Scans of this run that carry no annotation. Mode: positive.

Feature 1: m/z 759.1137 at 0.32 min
{121.0639, 374}, {122.0673, 33}, {138.0899, 131}, {540.0063, 23}, {622.0285, 1000}, {623.0347, 154}

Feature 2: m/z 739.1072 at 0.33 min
{100.0743, 127}, {101.0590, 241}, {102.0626, 31}, {115.0373, 21}, {118.0852, 1000}, {119.0885, 62}, {269.1096, 20}, {344.1842, 26}, {622.0314, 519}, {623.0304, 71}

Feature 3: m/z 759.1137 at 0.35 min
{121.0639, 351}, {122.0672, 35}, {138.0905, 155}, {540.0059, 21}, {622.0287, 1000}, {623.0321, 154}

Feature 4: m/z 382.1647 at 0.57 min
{84.9590, 62}, {138.0222, 53}, {156.0318, 101}, {174.0436, 70}, {184.0271, 967}, {185.0304, 58}, {202.0378, 1000}, {203.0410, 91}, {220.0486, 387}, {283.0960, 196}

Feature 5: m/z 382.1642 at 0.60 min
{84.9593, 62}, {156.0308, 88}, {174.0435, 102}, {184.0275, 1000}, {185.0301, 82}, {202.0378, 927}, {203.0397, 75}, {220.0482, 329}, {283.0954, 179}, {301.1061, 49}

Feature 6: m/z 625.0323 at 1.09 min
{393.9707, 25}, {455.9875, 24}, {475.9930, 24}, {477.9889, 47}, {540.0060, 113}, {558.0167, 36}, {622.0291, 1000}, {623.0311, 185}

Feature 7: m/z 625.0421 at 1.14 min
{393.9717, 25}, {455.9877, 27}, {475.9941, 26}, {477.9902, 46}, {540.0065, 123}, {558.0176, 40}, {622.0286, 1000}, {623.0316, 179}

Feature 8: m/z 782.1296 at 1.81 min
{144.0799, 1000}, {145.0837, 113}, {161.1068, 257}, {162.1095, 37}, {622.0283, 198}, {623.0374, 35}

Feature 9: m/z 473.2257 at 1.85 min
{116.0699, 133}, {195.0759, 442}, {196.0779, 53}, {213.0853, 84}, {223.0706, 1000}, {224.0734, 181}, {232.1422, 72}, {244.1316, 63}, {294.1454, 108}, {322.1401, 41}

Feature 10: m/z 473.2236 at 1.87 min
{116.0694, 127}, {177.0660, 48}, {195.0758, 815}, {196.0782, 96}, {213.0872, 47}, {223.0709, 1000}, {224.0720, 157}, {232.1418, 35}, {294.1448, 92}, {322.1397, 46}

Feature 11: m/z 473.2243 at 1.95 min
{116.0687, 119}, {133.0743, 36}, {149.0714, 36}, {195.0754, 579}, {196.0782, 61}, {213.0857, 48}, {223.0705, 1000}, {224.0744, 129}, {294.1446, 66}, {322.1413, 73}

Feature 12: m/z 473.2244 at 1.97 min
{116.0702, 147}, {122.0587, 38}, {195.0751, 752}, {196.0794, 116}, {213.0883, 82}, {223.0707, 1000}, {224.0739, 232}, {232.1446, 62}, {294.1423, 203}, {322.1393, 103}

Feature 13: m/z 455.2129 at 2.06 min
{122.0563, 95}, {161.0701, 52}, {195.0761, 830}, {223.0711, 1000}, {223.1138, 56}, {224.0743, 149}, {322.1449, 60}

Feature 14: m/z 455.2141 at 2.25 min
{116.0698, 130}, {122.0602, 36}, {166.0487, 36}, {195.0754, 680}, {196.0785, 90}, {223.0704, 1000}, {224.0729, 121}, {232.1458, 40}, {294.1441, 98}, {322.1385, 63}

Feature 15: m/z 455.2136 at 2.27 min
{116.0700, 116}, {122.0605, 36}, {161.0682, 35}, {166.0480, 51}, {195.0754, 730}, {196.0792, 86}, {223.0707, 1000}, {224.0717, 113}, {294.1452, 98}, {322.1381, 50}

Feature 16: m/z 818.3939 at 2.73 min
{136.0744, 123}, {231.1333, 181}, {233.1286, 299}, {261.1232, 275}, {328.1510, 104}, {558.2775, 593}, {559.2812, 172}, {655.3301, 278}, {656.3350, 147}, {818.3945, 1000}

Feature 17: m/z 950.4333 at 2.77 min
{136.0730, 57}, {233.1275, 110}, {261.1224, 105}, {558.2765, 146}, {650.3129, 46}, {690.3168, 162}, {691.3248, 78}, {787.3778, 63}, {818.3879, 128}, {950.4337, 1000}

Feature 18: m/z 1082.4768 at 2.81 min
{127.0418, 35}, {155.0335, 36}, {261.1228, 34}, {690.3182, 76}, {818.3837, 38}, {822.3563, 98}, {823.3556, 33}, {950.4415, 110}, {951.4367, 89}, {1082.4819, 1000}

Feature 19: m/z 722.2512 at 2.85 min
{133.0489, 30}, {145.0281, 35}, {177.0539, 1000}, {178.0573, 107}, {273.0751, 58}, {309.0966, 502}, {310.0989, 67}, {441.1393, 82}, {573.1812, 40}, {590.2081, 31}

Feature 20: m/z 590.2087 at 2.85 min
{145.0285, 60}, {177.0538, 1000}, {178.0573, 124}, {309.0955, 154}, {441.1403, 36}

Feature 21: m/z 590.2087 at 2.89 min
{115.0373, 32}, {132.0653, 36}, {137.0589, 380}, {177.0539, 275}, {178.0561, 30}, {179.0694, 1000}, {180.0725, 83}, {309.0950, 29}, {311.1115, 245}, {312.1168, 38}

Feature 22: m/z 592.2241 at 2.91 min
{132.0650, 74}, {137.0591, 368}, {145.0273, 58}, {177.0541, 937}, {178.0574, 114}, {179.0698, 1000}, {180.0723, 121}, {309.0966, 175}, {311.1116, 219}, {441.1368, 51}

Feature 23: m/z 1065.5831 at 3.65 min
{173.0913, 129}, {189.0851, 146}, {301.1552, 81}, {329.1785, 63}, {742.3654, 137}, {750.3683, 87}, {839.4165, 1000}, {840.4200, 561}, {841.4214, 119}, {1065.5841, 561}

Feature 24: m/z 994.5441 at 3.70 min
{173.0914, 196}, {189.0849, 122}, {230.1124, 80}, {301.1503, 47}, {303.1671, 116}, {671.3300, 137}, {768.3741, 1000}, {769.3798, 341}, {770.3820, 125}, {994.5506, 172}

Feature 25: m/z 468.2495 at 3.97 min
{156.0768, 34}, {180.1004, 113}, {285.1602, 142}, {286.1594, 30}, {343.1647, 193}, {344.1717, 1000}, {345.1767, 282}, {346.1772, 30}, {466.2871, 51}, {468.2457, 96}

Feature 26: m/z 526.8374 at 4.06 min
{86.0958, 71}, {120.0788, 113}, {180.1008, 66}, {255.0628, 164}, {257.0793, 126}, {274.0381, 404}, {275.0469, 81}, {277.0460, 1000}, {283.0407, 285}, {329.0298, 67}

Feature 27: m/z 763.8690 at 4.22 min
{70.0653, 85}, {130.0630, 79}, {159.0919, 133}, {188.0681, 113}, {205.0986, 81}, {302.1499, 1000}, {303.1505, 214}, {428.1926, 93}, {699.3356, 111}, {729.3359, 149}

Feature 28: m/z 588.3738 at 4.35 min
{215.1393, 92}, {233.1658, 38}, {341.1516, 53}, {343.1660, 1000}, {344.1707, 175}, {466.2343, 62}, {467.2412, 69}

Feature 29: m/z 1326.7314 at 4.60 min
{284.1354, 149}, {383.2048, 228}, {443.2519, 226}, {511.2675, 173}, {556.3397, 232}, {640.3218, 145}, {771.4038, 1000}, {772.4099, 438}, {939.5364, 105}, {1326.7281, 324}

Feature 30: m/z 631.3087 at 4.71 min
{337.2523, 71}, {355.2627, 1000}, {356.2654, 220}, {373.2725, 189}, {411.2210, 72}, {429.2322, 163}, {447.2436, 320}, {448.2462, 86}, {465.2523, 256}, {483.2614, 76}

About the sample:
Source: Acinonyx jubatus
Acquired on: maXis
Preparation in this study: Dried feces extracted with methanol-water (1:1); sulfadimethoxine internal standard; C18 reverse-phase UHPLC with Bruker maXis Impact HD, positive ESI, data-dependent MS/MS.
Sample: material: feces; health: unhealthy; treatment: original diet (Special Beef); method: C18 positive ESI maXis
Project: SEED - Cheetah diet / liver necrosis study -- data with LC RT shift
